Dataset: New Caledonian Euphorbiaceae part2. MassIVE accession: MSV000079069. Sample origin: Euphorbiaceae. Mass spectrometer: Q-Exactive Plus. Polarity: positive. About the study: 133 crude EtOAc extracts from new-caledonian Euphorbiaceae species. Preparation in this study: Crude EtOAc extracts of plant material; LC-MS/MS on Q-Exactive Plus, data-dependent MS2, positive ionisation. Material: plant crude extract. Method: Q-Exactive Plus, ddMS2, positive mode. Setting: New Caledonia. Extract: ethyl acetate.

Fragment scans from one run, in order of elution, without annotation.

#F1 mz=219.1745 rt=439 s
53.039 ... 7 | 69.071 ... 4 | 81.034 ... 72 | 81.070 ... 4 | 95.086 ... 4 | 107.086 ... 4 | 109.065 ... 3 | 111.117 ... 4 | 121.102 ... 4 | 123.117 ... 52 | 124.120 ... 3 | 201.164 ... 4 | 219.175 ... 100

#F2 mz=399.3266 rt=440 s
63.938 ... 9 | 63.942 ... 6 | 67.055 ... 7 | 69.071 ... 11 | 81.071 ... 34 | 83.086 ... 7 | 85.065 ... 6 | 93.070 ... 21 | 95.086 ... 100 | 101.060 ... 10 | 105.071 ... 10 | 107.086 ... 38 | 109.102 ... 43 | 111.081 ... 6 | 119.086 ... 16 | 121.102 ... 44 | 123.117 ... 11 | 133.102 ... 20 | 135.081 ... 6 | 135.117 ... 55 | 147.117 ... 23 | 149.133 ... 43 | 153.091 ... 7 | 159.117 ... 8 | 161.133 ... 15 | 163.149 ... 14 | 173.132 ... 12 | 175.149 ... 8 | 177.128 ... 18 | 189.164 ... 11 | 191.143 ... 17 | 191.180 ... 50 | 195.138 ... 15 | 203.180 ... 10 | 209.154 ... 12 | 217.196 ... 6

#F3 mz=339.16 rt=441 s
63.996 ... 21 | 95.086 ... 9 | 132.996 ... 15 | 142.981 ... 9 | 144.996 ... 14 | 153.002 ... 8 | 155.017 ... 14 | 156.996 ... 12 | 159.012 ... 22 | 167.017 ... 20 | 169.032 ... 20 | 170.996 ... 9 | 171.012 ... 20 | 172.991 ... 41 | 173.027 ... 17 | 174.991 ... 15 | 176.986 ... 60 | 181.033 ... 14 | 183.048 ... 12 | 184.991 ... 9 | 185.027 ... 14 | 186.014 ... 7 | 187.007 ... 53 | 187.043 ... 7 | 189.007 ... 17 | 190.010 ... 13 | 191.002 ... 100 | 195.049 ... 7 | 201.022 ... 23 | 203.004 ... 12 | 205.018 ... 23 | 211.008 ... 8 | 213.023 ... 11 | 215.039 ... 6 | 227.037 ... 15 | 241.054 ... 13

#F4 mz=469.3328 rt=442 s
67.055 ... 12 | 69.071 ... 35 | 81.071 ... 35 | 83.086 ... 11 | 93.071 ... 26 | 95.086 ... 100 | 107.086 ... 57 | 109.102 ... 57 | 111.081 ... 16 | 111.117 ... 11 | 119.086 ... 19 | 121.065 ... 13 | 121.102 ... 50 | 123.117 ... 31 | 133.102 ... 23 | 135.117 ... 22 | 137.133 ... 16 | 139.076 ... 56 | 145.102 ... 12 | 147.117 ... 22 | 149.133 ... 76 | 159.117 ... 12 | 161.134 ... 16 | 165.128 ... 16 | 167.071 ... 11 | 173.133 ... 12 | 175.149 ... 13 | 177.164 ... 14 | 187.149 ... 14 | 189.164 ... 12 | 233.155 ... 18 | 347.222 ... 60 | 373.238 ... 56 | 409.311 ... 45 | 451.322 ... 44 | 469.331 ... 66

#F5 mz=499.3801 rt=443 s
57.071 ... 12 | 67.055 ... 22 | 69.071 ... 26 | 71.050 ... 24 | 81.071 ... 59 | 83.086 ... 25 | 93.071 ... 29 | 95.086 ... 100 | 105.071 ... 22 | 107.086 ... 71 | 109.102 ... 71 | 115.076 ... 21 | 119.086 ... 54 | 121.102 ... 59 | 123.081 ... 19 | 123.117 ... 41 | 125.097 ... 17 | 133.102 ... 64 | 135.117 ... 55 | 145.102 ... 28 | 147.117 ... 68 | 149.133 ... 35 | 159.118 ... 39 | 161.133 ... 47 | 163.149 ... 20 | 171.118 ... 19 | 173.133 ... 30 | 175.149 ... 36 | 187.149 ... 28 | 189.164 ... 28 | 199.149 ... 20 | 201.165 ... 34 | 203.180 ... 17 | 205.160 ... 29 | 215.181 ... 21 | 483.312 ... 35

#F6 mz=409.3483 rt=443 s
63.957 ... 15 | 69.071 ... 20 | 81.071 ... 31 | 83.086 ... 11 | 93.071 ... 21 | 95.086 ... 87 | 97.102 ... 9 | 105.071 ... 22 | 107.086 ... 48 | 109.102 ... 58 | 119.086 ... 32 | 121.102 ... 51 | 123.117 ... 20 | 133.102 ... 34 | 135.081 ... 52 | 135.117 ... 35 | 145.102 ... 14 | 147.117 ... 33 | 149.133 ... 47 | 159.117 ... 16 | 161.133 ... 31 | 163.112 ... 29 | 163.149 ... 50 | 173.133 ... 13 | 175.113 ... 26 | 175.149 ... 44 | 177.128 ... 22 | 177.164 ... 35 | 187.149 ... 42 | 189.164 ... 37 | 191.180 ... 17 | 201.165 ... 18 | 203.144 ... 16 | 203.180 ... 100 | 205.159 ... 35 | 229.196 ... 10

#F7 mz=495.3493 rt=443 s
64.075 ... 3 | 89.059 ... 9 | 133.085 ... 3 | 477.337 ... 65 | 478.341 ... 14 | 495.348 ... 100

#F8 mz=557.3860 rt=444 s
441.298 ... 13 | 523.378 ... 5 | 525.358 ... 100 | 526.361 ... 17 | 539.372 ... 6

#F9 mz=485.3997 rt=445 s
55.055 ... 9 | 57.071 ... 14 | 67.055 ... 15 | 69.071 ... 47 | 81.071 ... 60 | 83.086 ... 25 | 85.066 ... 14 | 93.070 ... 24 | 95.086 ... 100 | 96.090 ... 8 | 97.102 ... 13 | 105.070 ... 12 | 107.086 ... 42 | 109.102 ... 88 | 111.117 ... 10 | 119.086 ... 27 | 121.102 ... 55 | 123.117 ... 45 | 133.101 ... 31 | 135.117 ... 35 | 137.133 ... 29 | 145.101 ... 10 | 147.117 ... 31 | 149.133 ... 33 | 159.117 ... 14 | 161.133 ... 30 | 163.148 ... 21 | 165.128 ... 11 | 173.133 ... 19 | 175.148 ... 17 | 177.164 ... 16 | 179.143 ... 38 | 187.149 ... 14 | 189.164 ... 18 | 191.180 ... 8 | 203.180 ... 12

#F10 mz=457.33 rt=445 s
63.941 ... 15 | 81.071 ... 8 | 95.086 ... 21 | 107.086 ... 12 | 109.102 ... 16 | 119.086 ... 9 | 121.102 ... 12 | 123.117 ... 11 | 125.097 ... 6 | 133.102 ... 7 | 135.118 ... 8 | 137.133 ... 17 | 147.117 ... 11 | 151.113 ... 8 | 161.097 ... 6 | 161.133 ... 7 | 163.112 ... 10 | 165.128 ... 47 | 175.149 ... 6 | 191.180 ... 8 | 193.123 ... 100 | 194.125 ... 8 | 213.165 ... 6 | 215.180 ... 5 | 219.175 ... 7 | 231.176 ... 7 | 299.238 ... 15 | 301.180 ... 5 | 351.306 ... 10 | 369.317 ... 48 | 370.321 ... 9 | 383.330 ... 6 | 393.316 ... 6 | 411.327 ... 22 | 439.322 ... 54 | 440.325 ... 11

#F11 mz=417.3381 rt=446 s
55.019 ... 14 | 55.055 ... 10 | 63.992 ... 23 | 67.055 ... 24 | 69.071 ... 18 | 71.050 ... 18 | 79.055 ... 11 | 81.071 ... 55 | 83.086 ... 13 | 85.066 ... 21 | 91.055 ... 9 | 93.071 ... 41 | 95.086 ... 98 | 97.066 ... 13 | 105.071 ... 27 | 107.086 ... 65 | 109.102 ... 64 | 111.081 ... 100 | 119.086 ... 46 | 121.102 ... 52 | 123.117 ... 29 | 131.086 ... 8 | 133.102 ... 30 | 135.117 ... 27 | 137.096 ... 9 | 145.102 ... 13 | 147.117 ... 36 | 149.133 ... 16 | 159.118 ... 14 | 161.133 ... 26 | 164.121 ... 11 | 165.128 ... 53 | 173.133 ... 11 | 177.165 ... 8 | 179.144 ... 23 | 203.180 ... 11

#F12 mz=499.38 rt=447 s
63.968 ... 25 | 67.055 ... 19 | 69.071 ... 32 | 81.071 ... 75 | 83.086 ... 23 | 85.065 ... 18 | 93.071 ... 48 | 95.086 ... 100 | 97.065 ... 19 | 105.071 ... 30 | 107.086 ... 82 | 109.102 ... 72 | 111.081 ... 18 | 117.070 ... 26 | 119.086 ... 56 | 121.102 ... 81 | 123.118 ... 36 | 131.086 ... 33 | 133.102 ... 63 | 135.117 ... 59 | 145.102 ... 45 | 147.117 ... 55 | 149.133 ... 39 | 157.101 ... 14 | 159.117 ... 61 | 161.133 ... 39 | 163.148 ... 23 | 171.117 ... 14 | 173.133 ... 34 | 175.149 ... 32 | 185.133 ... 16 | 187.148 ... 33 | 189.164 ... 20 | 199.148 ... 15 | 201.164 ... 39 | 215.180 ... 19

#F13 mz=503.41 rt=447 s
64.033 ... 18 | 69.071 ... 26 | 71.050 ... 14 | 81.071 ... 45 | 83.086 ... 22 | 85.065 ... 19 | 93.071 ... 24 | 95.086 ... 88 | 97.102 ... 15 | 99.081 ... 51 | 105.070 ... 18 | 107.086 ... 62 | 109.102 ... 100 | 113.097 ... 15 | 119.086 ... 48 | 121.102 ... 74 | 123.117 ... 45 | 125.096 ... 16 | 133.102 ... 57 | 135.117 ... 55 | 137.133 ... 16 | 145.102 ... 15 | 147.117 ... 46 | 149.133 ... 34 | 153.128 ... 25 | 159.117 ... 18 | 161.133 ... 34 | 163.148 ... 19 | 175.148 ... 23 | 177.164 ... 24 | 179.144 ... 29 | 187.148 ... 14 | 189.164 ... 21 | 201.165 ... 18 | 203.180 ... 45 | 217.195 ... 16

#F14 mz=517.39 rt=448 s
55.055 ... 20 | 63.913 ... 43 | 63.916 ... 13 | 67.055 ... 26 | 69.071 ... 37 | 79.055 ... 21 | 81.071 ... 72 | 83.086 ... 23 | 91.055 ... 18 | 93.071 ... 52 | 95.086 ... 100 | 96.090 ... 12 | 97.065 ... 12 | 101.060 ... 25 | 105.070 ... 47 | 107.086 ... 88 | 109.102 ... 85 | 111.081 ... 21 | 119.086 ... 61 | 121.102 ... 80 | 123.117 ... 30 | 131.086 ... 14 | 133.102 ... 51 | 135.117 ... 47 | 145.102 ... 33 | 147.118 ... 49 | 149.133 ... 27 | 159.117 ... 33 | 161.133 ... 47 | 163.148 ... 14 | 173.133 ... 20 | 175.149 ... 19 | 187.149 ... 13 | 189.164 ... 16 | 201.165 ... 13 | 203.181 ... 12

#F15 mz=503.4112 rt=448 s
67.055 ... 14 | 69.071 ... 26 | 81.071 ... 41 | 83.086 ... 24 | 85.066 ... 20 | 93.071 ... 22 | 95.086 ... 93 | 97.102 ... 18 | 99.081 ... 46 | 105.070 ... 13 | 107.086 ... 56 | 109.102 ... 100 | 110.105 ... 14 | 113.097 ... 14 | 119.086 ... 42 | 121.102 ... 71 | 123.117 ... 42 | 125.097 ... 15 | 133.102 ... 55 | 135.117 ... 47 | 137.133 ... 20 | 147.117 ... 41 | 149.133 ... 33 | 153.128 ... 25 | 159.117 ... 17 | 161.133 ... 38 | 163.149 ... 19 | 173.134 ... 12 | 175.149 ... 18 | 177.165 ... 22 | 179.144 ... 32 | 187.149 ... 13 | 189.165 ... 14 | 201.165 ... 16 | 203.180 ... 39 | 217.196 ... 14

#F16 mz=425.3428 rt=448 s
55.055 ... 21 | 63.974 ... 23 | 67.055 ... 18 | 69.071 ... 41 | 81.071 ... 57 | 83.086 ... 24 | 93.071 ... 31 | 95.086 ... 100 | 105.071 ... 31 | 107.086 ... 56 | 109.102 ... 83 | 119.086 ... 46 | 121.102 ... 63 | 123.117 ... 44 | 133.102 ... 43 | 135.117 ... 42 | 145.102 ... 25 | 147.117 ... 39 | 149.133 ... 39 | 159.117 ... 32 | 161.133 ... 40 | 163.149 ... 25 | 171.118 ... 16 | 173.133 ... 31 | 175.149 ... 28 | 185.133 ... 16 | 187.149 ... 22 | 189.164 ... 23 | 199.149 ... 17 | 201.165 ... 25 | 203.180 ... 19 | 205.160 ... 28 | 213.164 ... 16 | 215.180 ... 17 | 227.180 ... 17 | 425.344 ... 17

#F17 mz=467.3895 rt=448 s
55.055 ... 33 | 69.071 ... 50 | 81.071 ... 53 | 83.086 ... 45 | 93.071 ... 28 | 95.086 ... 100 | 97.102 ... 22 | 105.071 ... 29 | 107.086 ... 63 | 109.102 ... 93 | 119.086 ... 45 | 121.102 ... 69 | 123.117 ... 46 | 133.102 ... 45 | 135.117 ... 59 | 137.133 ... 20 | 145.102 ... 27 | 147.117 ... 58 | 149.133 ... 37 | 159.117 ... 39 | 161.133 ... 46 | 163.149 ... 25 | 173.133 ... 25 | 175.112 ... 23 | 175.149 ... 18 | 187.149 ... 33 | 189.164 ... 38 | 191.181 ... 14 | 199.149 ... 16 | 201.164 ... 24 | 203.180 ... 26 | 215.144 ... 37 | 215.179 ... 14 | 217.160 ... 14 | 217.196 ... 17 | 233.154 ... 76

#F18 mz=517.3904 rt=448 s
67.055 ... 11 | 69.071 ... 34 | 81.071 ... 53 | 91.055 ... 21 | 93.071 ... 60 | 95.086 ... 89 | 97.102 ... 8 | 101.060 ... 9 | 105.070 ... 39 | 107.086 ... 88 | 109.102 ... 81 | 111.081 ... 49 | 119.086 ... 61 | 121.102 ... 100 | 123.117 ... 27 | 133.102 ... 67 | 135.117 ... 41 | 145.102 ... 20 | 147.117 ... 48 | 149.132 ... 39 | 159.117 ... 33 | 161.133 ... 34 | 163.148 ... 12 | 165.128 ... 10 | 171.117 ... 8 | 173.133 ... 22 | 175.148 ... 20 | 185.132 ... 8 | 187.148 ... 21 | 189.092 ... 21 | 189.164 ... 8 | 203.180 ... 11 | 217.086 ... 51 | 227.179 ... 9 | 239.107 ... 19 | 240.115 ... 11

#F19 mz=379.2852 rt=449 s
55.055 ... 14 | 57.034 ... 5 | 57.071 ... 6 | 67.055 ... 79 | 69.071 ... 28 | 71.086 ... 4 | 79.055 ... 17 | 81.071 ... 100 | 83.086 ... 18 | 91.055 ... 9 | 93.070 ... 24 | 95.086 ... 93 | 97.065 ... 6 | 97.102 ... 10 | 105.070 ... 7 | 107.086 ... 15 | 109.102 ... 44 | 117.055 ... 6 | 119.086 ... 9 | 121.102 ... 16 | 123.117 ... 18 | 133.102 ... 12 | 135.117 ... 9 | 137.133 ... 8 | 147.117 ... 8 | 149.133 ... 6 | 161.133 ... 6 | 163.148 ... 4 | 175.149 ... 5

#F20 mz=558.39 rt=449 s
64.030 ... 35 | 95.086 ... 8 | 137.058 ... 5 | 153.053 ... 4 | 343.262 ... 5 | 411.286 ... 8 | 423.287 ... 10 | 427.321 ... 21 | 428.324 ... 4 | 441.301 ... 15 | 442.300 ... 9 | 507.347 ... 100 | 508.351 ... 63 | 523.379 ... 39 | 524.380 ... 22 | 525.358 ... 84 | 526.362 ... 49

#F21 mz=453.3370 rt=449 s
69.071 ... 12 | 81.071 ... 12 | 95.086 ... 25 | 107.086 ... 12 | 109.102 ... 23 | 119.086 ... 14 | 121.102 ... 20 | 123.117 ... 12 | 133.102 ... 8 | 135.117 ... 11 | 137.133 ... 8 | 145.102 ... 8 | 147.081 ... 11 | 161.096 ... 8 | 173.133 ... 9 | 175.148 ... 12 | 187.076 ... 13 | 189.128 ... 14 | 191.180 ... 12 | 201.128 ... 9 | 203.144 ... 9 | 229.123 ... 16 | 297.186 ... 9 | 353.248 ... 12 | 367.300 ... 23 | 393.277 ... 8 | 393.321 ... 21 | 395.295 ... 27 | 407.333 ... 23 | 409.351 ... 8 | 417.316 ... 47 | 418.319 ... 10 | 425.343 ... 11 | 435.327 ... 100 | 436.330 ... 22 | 453.337 ... 85

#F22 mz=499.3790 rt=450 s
55.055 ... 9 | 67.055 ... 19 | 69.071 ... 31 | 79.055 ... 18 | 81.071 ... 65 | 83.086 ... 24 | 85.066 ... 21 | 93.071 ... 34 | 95.086 ... 100 | 97.066 ... 9 | 105.071 ... 41 | 107.086 ... 74 | 109.102 ... 87 | 111.081 ... 22 | 119.086 ... 47 | 121.102 ... 68 | 123.082 ... 8 | 123.118 ... 33 | 131.087 ... 9 | 133.102 ... 59 | 135.117 ... 56 | 145.102 ... 40 | 147.117 ... 43 | 149.097 ... 8 | 149.133 ... 33 | 159.118 ... 27 | 161.133 ... 40 | 163.112 ... 9 | 163.148 ... 18 | 173.134 ... 16 | 175.149 ... 21 | 177.128 ... 9 | 187.149 ... 30 | 189.165 ... 18 | 201.165 ... 10 | 467.310 ... 41

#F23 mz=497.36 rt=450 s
64.068 ... 25 | 67.055 ... 15 | 69.071 ... 18 | 81.071 ... 33 | 83.086 ... 11 | 89.061 ... 12 | 93.071 ... 19 | 95.086 ... 100 | 105.071 ... 16 | 107.086 ... 38 | 109.102 ... 88 | 119.086 ... 29 | 121.102 ... 41 | 123.118 ... 17 | 133.102 ... 31 | 135.117 ... 31 | 145.102 ... 12 | 147.117 ... 36 | 149.097 ... 12 | 149.133 ... 20 | 159.118 ... 14 | 161.133 ... 22 | 173.097 ... 14 | 173.133 ... 16 | 175.113 ... 15 | 175.149 ... 15 | 187.149 ... 22 | 189.128 ... 16 | 189.165 ... 27 | 191.144 ... 15 | 203.180 ... 71 | 207.175 ... 12 | 215.144 ... 24 | 231.175 ... 15 | 233.155 ... 27 | 497.360 ... 20

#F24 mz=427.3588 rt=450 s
67.055 ... 15 | 69.071 ... 19 | 71.050 ... 14 | 81.071 ... 43 | 83.086 ... 16 | 85.066 ... 27 | 93.071 ... 26 | 95.086 ... 100 | 96.090 ... 11 | 97.102 ... 16 | 99.081 ... 40 | 105.071 ... 17 | 107.086 ... 55 | 109.102 ... 84 | 119.086 ... 58 | 121.102 ... 66 | 123.117 ... 31 | 133.102 ... 33 | 135.117 ... 39 | 137.133 ... 11 | 145.102 ... 16 | 147.118 ... 36 | 149.133 ... 26 | 153.128 ... 13 | 159.118 ... 18 | 161.133 ... 29 | 163.149 ... 18 | 173.133 ... 17 | 175.149 ... 15 | 179.145 ... 13 | 187.149 ... 18 | 189.165 ... 21 | 201.164 ... 15 | 203.180 ... 12 | 205.160 ... 17 | 215.180 ... 11

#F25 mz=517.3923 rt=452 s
67.056 ... 21 | 69.071 ... 29 | 79.056 ... 7 | 81.071 ... 50 | 83.087 ... 22 | 91.056 ... 11 | 93.071 ... 38 | 95.087 ... 92 | 105.071 ... 45 | 107.087 ... 100 | 109.103 ... 73 | 111.082 ... 10 | 119.087 ... 68 | 121.103 ... 75 | 123.118 ... 31 | 130.003 ... 5 | 133.102 ... 43 | 135.119 ... 40 | 137.134 ... 5 | 145.103 ... 29 | 147.119 ... 58 | 149.099 ... 6 | 149.134 ... 44 | 151.113 ... 7 | 159.119 ... 41 | 161.134 ... 45 | 163.150 ... 7 | 171.119 ... 13 | 173.134 ... 22 | 175.150 ... 29 | 187.150 ... 25 | 189.166 ... 12 | 199.151 ... 7 | 213.166 ... 7 | 227.182 ... 12 | 283.246 ... 8

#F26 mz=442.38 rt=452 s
55.056 ... 11 | 57.071 ... 9 | 59.050 ... 9 | 67.056 ... 14 | 69.071 ... 31 | 81.071 ... 49 | 83.087 ... 19 | 93.071 ... 29 | 95.087 ... 100 | 96.090 ... 9 | 105.071 ... 15 | 107.087 ... 52 | 109.103 ... 61 | 111.118 ... 10 | 119.087 ... 40 | 121.103 ... 51 | 122.106 ... 9 | 123.118 ... 34 | 133.103 ... 34 | 135.118 ... 45 | 137.134 ... 24 | 145.103 ... 15 | 147.118 ... 35 | 149.134 ... 27 | 159.119 ... 22 | 161.134 ... 37 | 163.150 ... 19 | 173.134 ... 19 | 175.150 ... 22 | 177.165 ... 11 | 187.150 ... 16 | 189.166 ... 20 | 191.182 ... 18 | 201.166 ... 14 | 203.182 ... 15 | 424.332 ... 22

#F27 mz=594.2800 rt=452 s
447.218 ... 5 | 460.225 ... 14 | 461.233 ... 18 | 462.237 ... 8 | 492.257 ... 5 | 505.220 ... 8 | 533.256 ... 100 | 534.259 ... 63 | 535.263 ... 5 | 564.239 ... 4 | 594.281 ... 54

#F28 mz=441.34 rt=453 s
55.055 ... 13 | 69.071 ... 46 | 81.071 ... 51 | 83.087 ... 27 | 93.071 ... 26 | 95.087 ... 100 | 97.103 ... 13 | 105.071 ... 14 | 107.087 ... 65 | 109.103 ... 95 | 119.087 ... 53 | 121.103 ... 72 | 123.118 ... 49 | 127.113 ... 14 | 133.103 ... 53 | 135.118 ... 53 | 137.134 ... 22 | 145.102 ... 20 | 147.118 ... 52 | 149.134 ... 36 | 159.118 ... 35 | 161.134 ... 47 | 163.150 ... 29 | 173.134 ... 23 | 175.150 ... 31 | 177.165 ... 17 | 185.134 ... 11 | 187.150 ... 31 | 189.166 ... 39 | 191.182 ... 26 | 201.166 ... 29 | 203.181 ... 20 | 215.182 ... 15 | 219.176 ... 28 | 285.187 ... 11 | 423.328 ... 26

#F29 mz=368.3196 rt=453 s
62.061 ... 13 | 87.045 ... 8 | 104.072 ... 6 | 308.298 ... 100 | 309.302 ... 10

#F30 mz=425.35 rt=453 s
55.055 ... 18 | 64.003 ... 28 | 67.056 ... 19 | 69.071 ... 45 | 81.071 ... 60 | 83.087 ... 25 | 93.071 ... 40 | 95.087 ... 100 | 97.103 ... 20 | 105.071 ... 31 | 107.087 ... 69 | 109.103 ... 86 | 111.082 ... 90 | 119.087 ... 53 | 121.102 ... 84 | 123.118 ... 41 | 133.102 ... 54 | 135.118 ... 69 | 137.134 ... 20 | 145.103 ... 40 | 147.118 ... 57 | 149.134 ... 43 | 159.118 ... 38 | 161.134 ... 56 | 163.150 ... 30 | 173.134 ... 29 | 175.150 ... 28 | 177.165 ... 20 | 185.134 ... 14 | 187.150 ... 32 | 189.166 ... 30 | 199.150 ... 14 | 201.166 ... 36 | 203.182 ... 21 | 205.161 ... 28 | 215.181 ... 18

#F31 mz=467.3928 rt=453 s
55.055 ... 21 | 67.055 ... 18 | 69.071 ... 45 | 81.071 ... 58 | 83.087 ... 29 | 93.071 ... 30 | 95.087 ... 100 | 97.102 ... 18 | 105.071 ... 26 | 107.087 ... 59 | 109.102 ... 89 | 111.118 ... 12 | 119.087 ... 37 | 121.103 ... 63 | 123.118 ... 40 | 131.087 ... 13 | 133.102 ... 43 | 135.118 ... 52 | 137.134 ... 17 | 145.103 ... 25 | 147.118 ... 46 | 149.134 ... 38 | 159.118 ... 33 | 161.134 ... 29 | 163.150 ... 23 | 171.119 ... 14 | 173.134 ... 26 | 175.150 ... 21 | 185.134 ... 16 | 187.150 ... 22 | 189.166 ... 20 | 191.181 ... 13 | 199.151 ... 12 | 201.166 ... 22 | 203.180 ... 19 | 215.181 ... 11

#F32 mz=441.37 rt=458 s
55.055 ... 18 | 64.027 ... 36 | 67.055 ... 22 | 69.071 ... 43 | 81.071 ... 67 | 83.087 ... 20 | 93.071 ... 40 | 95.087 ... 100 | 105.071 ... 29 | 107.087 ... 70 | 109.102 ... 88 | 119.087 ... 70 | 121.102 ... 69 | 123.118 ... 39 | 127.113 ... 14 | 133.102 ... 63 | 135.118 ... 53 | 137.133 ... 18 | 145.102 ... 29 | 147.118 ... 53 | 149.134 ... 38 | 159.118 ... 39 | 161.134 ... 41 | 163.150 ... 25 | 171.118 ... 14 | 173.134 ... 26 | 175.150 ... 30 | 177.165 ... 14 | 185.134 ... 13 | 187.150 ... 25 | 189.166 ... 35 | 191.181 ... 16 | 199.150 ... 13 | 201.166 ... 33 | 203.181 ... 16 | 215.180 ... 19

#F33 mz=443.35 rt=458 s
55.055 ... 12 | 67.055 ... 16 | 69.071 ... 26 | 81.071 ... 57 | 83.087 ... 21 | 85.066 ... 15 | 93.071 ... 29 | 95.087 ... 100 | 97.066 ... 14 | 97.102 ... 12 | 105.071 ... 26 | 107.087 ... 69 | 109.102 ... 95 | 111.082 ... 66 | 119.087 ... 49 | 121.102 ... 54 | 123.118 ... 37 | 133.102 ... 44 | 135.118 ... 44 | 137.097 ... 28 | 145.102 ... 19 | 147.118 ... 43 | 149.097 ... 40 | 149.134 ... 27 | 159.118 ... 18 | 161.134 ... 29 | 163.113 ... 13 | 163.150 ... 16 | 165.129 ... 47 | 173.134 ... 13 | 175.150 ... 25 | 179.145 ... 18 | 187.150 ... 16 | 201.166 ... 12 | 203.181 ... 19 | 383.335 ... 20

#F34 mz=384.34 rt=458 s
67.055 ... 17 | 69.071 ... 23 | 71.050 ... 15 | 81.071 ... 51 | 83.087 ... 14 | 85.066 ... 18 | 93.071 ... 28 | 95.087 ... 100 | 96.090 ... 12 | 105.071 ... 24 | 107.087 ... 54 | 109.102 ... 71 | 111.082 ... 72 | 119.087 ... 38 | 121.102 ... 47 | 123.082 ... 27 | 123.118 ... 26 | 133.102 ... 34 | 135.118 ... 30 | 137.097 ... 23 | 145.102 ... 15 | 147.118 ... 30 | 149.097 ... 16 | 149.134 ... 20 | 159.118 ... 20 | 161.134 ... 28 | 163.113 ... 11 | 163.150 ... 13 | 165.129 ... 36 | 173.134 ... 18 | 175.150 ... 15 | 177.165 ... 11 | 179.145 ... 15 | 187.150 ... 11 | 203.181 ... 11 | 384.338 ... 14

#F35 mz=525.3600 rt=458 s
81.071 ... 7 | 83.011 ... 6 | 89.061 ... 7 | 95.087 ... 12 | 105.071 ... 4 | 107.087 ... 7 | 109.103 ... 11 | 111.082 ... 15 | 119.087 ... 7 | 121.103 ... 10 | 123.118 ... 4 | 135.118 ... 5 | 147.118 ... 8 | 161.134 ... 4 | 465.338 ... 100 | 466.341 ... 71 | 467.345 ... 7 | 525.356 ... 57

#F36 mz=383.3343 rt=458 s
67.055 ... 17 | 69.071 ... 20 | 71.050 ... 11 | 81.071 ... 52 | 83.087 ... 16 | 85.066 ... 18 | 93.071 ... 28 | 95.087 ... 100 | 105.071 ... 17 | 107.087 ... 56 | 109.103 ... 76 | 111.082 ... 75 | 119.087 ... 43 | 121.103 ... 49 | 123.082 ... 29 | 123.118 ... 32 | 133.103 ... 39 | 135.118 ... 42 | 137.097 ... 27 | 145.103 ... 17 | 147.118 ... 36 | 149.098 ... 18 | 149.134 ... 21 | 159.118 ... 31 | 161.134 ... 31 | 163.150 ... 14 | 165.129 ... 42 | 173.134 ... 21 | 175.150 ... 20 | 177.165 ... 13 | 179.145 ... 16 | 189.166 ... 12 | 203.181 ... 12 | 213.167 ... 11 | 215.182 ... 11 | 383.335 ... 44

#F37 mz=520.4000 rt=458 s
63.967 ... 6 | 63.971 ... 39 | 63.973 ... 9 | 69.071 ... 6 | 71.050 ... 7 | 81.071 ... 27 | 83.087 ... 6 | 85.066 ... 11 | 93.071 ... 13 | 95.087 ... 61 | 105.071 ... 7 | 107.087 ... 26 | 109.102 ... 52 | 111.082 ... 100 | 119.087 ... 29 | 121.102 ... 33 | 123.118 ... 20 | 133.102 ... 17 | 135.118 ... 23 | 137.098 ... 6 | 145.103 ... 6 | 147.118 ... 24 | 149.134 ... 13 | 159.119 ... 12 | 161.134 ... 25 | 163.149 ... 15 | 165.129 ... 47 | 175.150 ... 11 | 177.166 ... 5 | 179.145 ... 21 | 201.166 ... 11 | 203.181 ... 18 | 205.161 ... 13 | 215.182 ... 6 | 301.255 ... 11 | 383.333 ... 23

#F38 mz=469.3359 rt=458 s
69.071 ... 70 | 81.071 ... 43 | 83.087 ... 26 | 95.087 ... 100 | 97.102 ... 19 | 107.087 ... 39 | 109.102 ... 65 | 119.087 ... 29 | 121.103 ... 49 | 123.118 ... 39 | 133.102 ... 45 | 135.118 ... 33 | 137.134 ... 18 | 145.103 ... 39 | 147.118 ... 38 | 149.135 ... 25 | 159.119 ... 42 | 161.134 ... 21 | 171.118 ... 26 | 173.134 ... 47 | 177.166 ... 20 | 185.134 ... 18 | 187.150 ... 21 | 189.165 ... 21 | 191.181 ... 30 | 213.166 ... 19 | 215.181 ... 32 | 225.166 ... 19 | 229.198 ... 29 | 269.229 ... 49 | 283.245 ... 28 | 321.261 ... 23 | 322.269 ... 21 | 409.314 ... 73 | 423.330 ... 34 | 469.335 ... 52

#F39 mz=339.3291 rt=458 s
55.055 ... 34 | 57.035 ... 9 | 57.071 ... 100 | 67.055 ... 26 | 69.071 ... 83 | 71.051 ... 6 | 71.087 ... 74 | 79.055 ... 10 | 81.071 ... 51 | 83.087 ... 80 | 85.103 ... 38 | 93.071 ... 30 | 95.087 ... 55 | 97.066 ... 22 | 97.102 ... 49 | 107.087 ... 29 | 109.103 ... 31 | 111.081 ... 12 | 111.118 ... 19 | 121.103 ... 38 | 123.119 ... 19 | 125.098 ... 15 | 135.118 ... 38 | 139.113 ... 16 | 149.134 ... 26 | 153.129 ... 5 | 163.150 ... 16 | 177.165 ... 5 | 191.181 ... 5

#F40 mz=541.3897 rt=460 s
64.039 ... 31 | 64.042 ... 6 | 89.061 ... 17 | 411.288 ... 18 | 425.305 ... 28 | 426.308 ... 4 | 439.319 ... 23 | 483.347 ... 9 | 509.363 ... 100 | 510.361 ... 18 | 523.377 ... 12 | 541.391 ... 21
